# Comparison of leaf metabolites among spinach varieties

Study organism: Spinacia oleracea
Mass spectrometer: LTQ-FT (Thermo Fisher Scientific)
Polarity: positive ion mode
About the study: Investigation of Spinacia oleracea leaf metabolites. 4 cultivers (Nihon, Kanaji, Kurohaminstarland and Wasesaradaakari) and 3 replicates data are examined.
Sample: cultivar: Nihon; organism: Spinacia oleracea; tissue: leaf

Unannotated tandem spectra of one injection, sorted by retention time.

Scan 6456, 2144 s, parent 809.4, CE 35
227.1	66
396.2	200
424.4	98
552.3	65
553.8	64
566.2	123
575.1	114
583.8	70
584.6	73
609.4	158
611.4	65
620.0	114
642.3	121
657.5	111
663.1	85
676.6	139
678.9	251
680.4	189
681.2	198
697.3	136
698.2	112
728.2	136
732.6	73
743.0	215
750.4	115
760.5	152
764.3	85
764.9	70
767.7	146
773.3	108
774.8	166
780.4	999
781.2	447
790.5	400
791.3	203
792.2	133

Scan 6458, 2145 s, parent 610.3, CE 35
195.3	161
196.2	65
225.3	25
236.2	63
237.4	42
323.1	22
337.1	32
348.3	25
349.2	22
365.3	58
366.2	156
368.2	72
369.3	109
381.2	21
397.2	492
398.3	946
414.2	30
435.1	37
436.2	94
437.2	143
448.3	543
449.2	999
578.2	396
592.1	43
593.3	35

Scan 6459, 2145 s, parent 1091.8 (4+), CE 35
769.6	332
848.5	326
892.8	498
1020.2	532
1059.0	517
1075.6	316
1313.3	176
1362.2	848
1392.3	999
1448.5	96
1896.2	540

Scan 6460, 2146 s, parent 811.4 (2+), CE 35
308.2	23
439.2	27
456.3	30
666.2	117
666.9	49
671.5	24
680.3	583
681.4	43
722.8	132
723.5	43
727.8	48
728.5	50
736.8	999
737.5	215
779.8	23
788.4	150
789.1	40
793.4	28
794.0	94
802.3	21
994.5	22
995.6	36
1065.5	42
1066.5	81
1164.6	96
1165.5	177
1166.6	54
1221.6	39
1222.5	68
1223.7	45

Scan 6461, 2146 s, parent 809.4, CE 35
361.4	30
379.2	78
380.2	93
396.3	34
453.2	81
464.3	47
505.5	34
507.3	38
535.2	49
539.3	33
552.4	137
593.8	32
619.2	32
680.3	300
681.3	170
697.5	115
711.9	36
713.9	44
721.5	54
735.3	119
746.3	51
749.5	81
763.1	130
764.6	79
765.4	74
768.2	130
772.6	55
775.1	32
780.4	999
781.4	361
783.5	31
790.3	216
791.3	409
792.1	82
792.7	88
795.0	76

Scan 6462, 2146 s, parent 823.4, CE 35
291.1	24
535.9	21
547.5	65
548.6	41
553.4	999
554.6	51
691.2	21
773.5	24
787.5	25
791.5	24
810.7	43

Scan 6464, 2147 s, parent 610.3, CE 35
174.2	37
195.1	167
196.2	66
224.2	34
236.2	60
237.3	43
337.3	35
354.4	25
365.2	79
366.3	121
367.4	26
368.2	62
369.3	63
381.2	23
397.2	564
398.2	999
435.3	25
436.2	74
437.2	124
448.2	609
449.2	916
561.2	21
577.5	74
578.3	285
592.3	27
593.3	31

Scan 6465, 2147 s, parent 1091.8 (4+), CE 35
445.2	241
575.9	149
1046.6	977
1064.3	999
1064.9	446
1362.1	242
1515.8	554

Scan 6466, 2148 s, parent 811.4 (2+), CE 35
308.2	29
666.2	168
680.1	459
681.0	78
722.3	51
723.0	98
727.6	25
728.3	35
736.7	999
737.4	195
780.2	21
788.1	194
788.9	35
793.2	74
794.0	56
801.7	32
994.4	32
995.5	25
1065.5	65
1066.5	49
1164.5	114
1165.5	142
1166.6	33
1221.5	43
1222.5	54
1223.6	20

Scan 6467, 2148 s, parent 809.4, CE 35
380.3	96
421.3	39
481.1	64
493.4	52
510.5	86
520.9	71
524.3	53
553.7	147
584.4	94
605.3	58
633.4	70
662.5	57
664.3	98
665.5	65
678.9	165
680.5	484
697.5	165
698.4	153
718.4	45
734.8	90
735.8	71
741.7	49
763.3	41
764.4	71
765.7	150
774.2	107
777.5	36
780.4	999
781.4	330
786.4	42
788.3	52
790.3	49
791.2	388
792.6	143
794.4	111
809.1	67

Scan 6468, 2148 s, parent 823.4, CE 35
548.7	68
549.7	43
553.4	999
554.1	78
717.0	23
811.1	93

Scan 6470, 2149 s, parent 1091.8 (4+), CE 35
333.2	106
813.0	196
831.0	547
899.6	57
966.9	799
979.2	374
1016.8	219
1063.6	262
1064.3	89
1065.1	73
1074.4	37
1362.0	355
1392.7	999

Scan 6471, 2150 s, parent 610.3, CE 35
174.2	32
195.2	170
196.1	68
224.3	28
236.3	75
237.2	38
334.2	26
337.3	29
349.4	44
365.1	80
366.3	134
367.4	21
368.2	56
369.2	121
397.2	639
398.2	999
434.2	24
435.2	43
436.3	87
437.3	134
448.2	718
449.3	899
577.5	88
578.3	356
592.4	41
593.4	30

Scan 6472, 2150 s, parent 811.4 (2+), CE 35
308.2	31
456.2	21
538.3	20
666.2	129
667.0	30
680.2	460
681.0	123
722.7	149
723.4	39
727.8	28
728.5	24
736.7	999
737.5	298
788.2	161
788.9	95
792.8	23
793.6	83
794.4	22
801.7	24
994.4	35
995.4	34
1065.5	38
1066.5	77
1164.5	120
1165.5	158
1166.5	47
1221.5	60
1222.5	75

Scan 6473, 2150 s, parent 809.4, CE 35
251.2	32
335.2	51
379.2	92
413.3	177
425.3	38
436.1	28
447.9	27
450.1	36
458.2	45
464.5	173
486.2	41
492.4	75
509.8	124
526.5	45
535.5	47
552.4	47
636.1	37
664.6	127
680.4	549
681.4	98
697.3	90
698.5	33
709.4	86
748.9	42
749.5	28
762.7	73
763.5	119
764.5	53
774.1	47
780.3	999
781.3	529
790.3	358
791.3	601
792.4	33
794.7	103
795.7	114

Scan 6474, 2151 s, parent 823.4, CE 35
519.8	22
543.1	28
548.5	174
549.3	39
553.3	999
554.1	218
558.7	50
680.5	47
685.4	34
759.4	30
787.5	57
810.0	29
811.0	47

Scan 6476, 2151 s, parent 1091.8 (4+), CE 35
554.6	426
673.6	103
694.7	421
708.1	256
733.3	271
810.3	146
864.9	704
976.8	58
1035.9	279
1056.7	865
1063.5	131
1064.3	95
1074.3	102
1075.8	348
1077.8	442
1142.4	377
1301.4	236
1319.3	603
1393.1	999

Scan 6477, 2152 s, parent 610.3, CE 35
174.3	40
195.2	158
196.1	46
224.2	39
236.2	69
237.2	38
336.1	20
337.2	45
365.2	79
366.3	147
368.3	61
369.3	103
381.3	21
397.2	533
398.2	999
434.2	28
435.2	48
436.2	83
437.1	120
448.2	549
449.2	967
577.4	50
578.3	359
592.1	51
593.2	29

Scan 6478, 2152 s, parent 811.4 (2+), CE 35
308.3	28
456.2	25
538.3	21
666.3	165
667.0	54
680.2	558
680.9	142
722.4	24
723.0	127
727.9	76
728.9	21
736.7	999
737.4	313
788.5	295
793.5	104
994.5	33
995.5	25
1065.5	46
1066.5	85
1067.6	25
1164.5	72
1165.5	184
1166.5	73
1167.6	22
1221.8	39
1222.6	89
1223.6	27

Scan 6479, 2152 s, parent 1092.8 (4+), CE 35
332.3	57
427.0	63
791.1	92
807.4	69
899.1	60
938.2	117
1011.0	274
1022.3	160
1045.7	213
1049.1	100
1052.3	191
1054.8	91
1059.2	999
1068.2	67
1072.3	81
1106.0	117
1138.4	102
1143.1	244
1143.9	194
1192.6	284
1221.6	586
1223.9	108
1314.1	275
1336.9	107
1363.0	841
1385.0	66
1392.5	112
1393.6	113
1412.3	291
1466.1	101
1573.4	144
1598.3	57
1658.3	99
1715.2	58
1775.4	112
1788.1	59

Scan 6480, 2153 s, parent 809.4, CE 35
353.3	65
362.0	37
379.0	64
396.2	102
448.3	60
453.1	29
465.4	50
479.3	32
481.4	64
530.6	86
533.9	31
538.6	45
567.3	68
584.4	55
618.5	58
657.4	35
679.2	87
680.5	288
681.3	163
704.3	65
719.3	46
721.3	35
745.2	65
747.4	44
748.9	88
749.7	30
763.5	121
764.4	189
765.3	228
767.4	37
773.3	42
780.4	999
781.5	486
790.4	374
791.4	606
792.4	178

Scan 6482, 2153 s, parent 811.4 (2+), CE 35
308.2	24
439.2	23
456.2	21
538.2	23
665.8	68
666.5	131
680.2	649
680.9	124
722.7	203
723.4	48
727.7	51
728.5	38
736.4	552
737.0	999
737.9	29
788.2	257
788.9	66
793.5	82
794.5	30
801.7	34
802.3	21
994.5	43
995.4	35
1065.5	89
1066.4	89
1067.5	21
1164.6	156
1165.5	196
1166.5	59
1221.5	66
1222.6	84
1223.7	28

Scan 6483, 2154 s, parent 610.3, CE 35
174.3	61
195.1	137
196.3	69
224.6	29
236.2	67
237.2	27
337.3	21
349.4	28
365.2	69
366.2	146
367.5	29
368.2	59
369.3	116
397.2	471
398.2	999
435.2	38
436.2	83
437.2	100
448.2	521
449.2	948
560.1	26
577.1	24
578.3	341
592.2	33
593.2	25

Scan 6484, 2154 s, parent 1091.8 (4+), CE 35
367.2	54
610.4	229
652.5	229
739.6	67
814.3	115
1027.7	372
1058.9	229
1059.5	275
1073.0	92
1074.4	136
1077.7	999
1700.7	510

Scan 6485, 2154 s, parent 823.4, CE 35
426.5	45
466.4	22
478.6	36
493.2	20
529.6	21
548.7	188
549.4	97
553.4	999
554.2	73
587.0	27
593.0	22
622.3	21
632.0	34
642.8	35
652.4	26
656.1	34
681.6	22
690.8	31
741.9	20
745.3	30
777.3	73
807.5	27
810.5	43

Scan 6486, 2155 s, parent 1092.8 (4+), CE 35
852.3	69
871.4	90
938.5	72
963.9	61
978.4	116
1011.3	90
1049.3	146
1055.1	69
1059.3	999
1060.3	152
1074.6	87
1138.5	101
1143.2	136
1143.8	92
1144.7	128
1192.3	215
1193.2	82
1207.2	74
1221.5	337
1251.7	79
1279.8	140
1292.3	130
1302.5	82
1306.3	63
1313.8	384
1336.5	170
1337.5	60
1353.3	63
1358.8	73
1363.3	576
1393.4	178
1412.4	165
1413.3	74
1609.1	60
1639.9	66
1971.0	94

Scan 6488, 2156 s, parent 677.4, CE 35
351.2	137
369.2	120
399.6	289
465.5	218
468.3	350
515.6	193
536.6	388
594.5	154
617.6	187
620.0	489
627.2	854
643.1	161
649.4	467
652.8	999
659.1	616

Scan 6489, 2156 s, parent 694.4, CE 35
243.4	89
253.1	47
265.2	59
321.1	155
353.3	555
429.1	282
461.3	138
472.0	273
479.4	32
497.2	999
502.4	59
514.4	283
515.3	133
517.1	40
522.1	62
575.4	38
606.3	129
654.1	36
659.0	548
661.0	80
663.4	69
676.2	203
677.0	274
684.9	121

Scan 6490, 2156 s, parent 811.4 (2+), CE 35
308.1	22
665.7	45
666.3	125
667.0	36
679.8	155
680.6	502
722.4	41
723.0	134
727.8	42
728.5	39
736.7	999
737.4	263
788.4	267
793.3	77
794.1	70
802.5	24
994.3	28
995.6	34
1065.4	41
1066.5	60
1067.5	23
1164.5	110
1165.5	173
1166.5	59
1221.5	44
1222.5	72
1223.6	24

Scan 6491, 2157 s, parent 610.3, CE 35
174.2	29
192.3	30
195.1	170
196.2	45
224.2	35
236.2	80
237.3	27
334.3	32
337.3	22
365.3	56
366.2	107
367.5	28
368.3	87
369.3	115
397.2	449
398.2	999
414.4	23
435.4	24
436.4	89
437.3	95
448.1	495
449.2	912
578.2	355
592.2	26
593.2	38
